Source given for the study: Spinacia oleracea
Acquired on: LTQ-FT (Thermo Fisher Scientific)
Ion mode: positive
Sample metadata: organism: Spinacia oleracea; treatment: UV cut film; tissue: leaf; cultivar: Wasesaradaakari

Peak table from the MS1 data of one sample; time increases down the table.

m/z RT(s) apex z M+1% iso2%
309.998 1771 1.3e4 - - -
541.282 1773 2.3e4 - - -
614.284 1773 1.5e4 - - -
921.414 1773 9.4e3 - - -
502.599 1773 9.1e3 - - -
425.277 1773 8.4e3 - - -
1133.999 1773 8.2e3 - - -
810.387 1776 1.7e4 - - -
844.143 1778 1.7e4 - - -
394.878 1780 1.1e4 - - -
308.001 1782 1.2e4 - - -
394.883 1783 1.1e4 - - -
425.256 1783 9.8e3 - - -
844.143 1785 1.1e4 - - -
552.829 1787 1.5e4 - - -
811.898 1787 1.5e4 - - -
309.998 1787 1.4e4 - - -
269.804 1788 8.4e3 - - -
1105.634 1790 1.1e4 - - -
614.254 1792 1.8e4 - - -
789.750 1792 1.5e4 - - -
502.575 1792 1.2e4 - - -
425.259 1792 1.1e4 - - -
460.696 1792 1.1e4 - - -
691.017 1794 1.7e4 - - -
614.240 1794 1.6e4 - - -
789.737 1794 1.5e4 - - -
552.818 1794 1.5e4 - - -
524.263 1794 1.2e4 - - -
460.686 1794 1.1e4 - - -
502.564 1794 9.6e3 - - -
425.248 1794 8.5e3 - - -
309.998 1802 1.5e4 - - -
308.001 1804 1.5e4 - - -
870.972 1804 8.6e3 - - -
1045.569 1806 2.8e4 - - -
614.274 1806 1.9e4 - - -
789.773 1806 1.7e4 - - -
552.848 1806 1.6e4 - - -
1382.066 1806 1.2e4 - - -
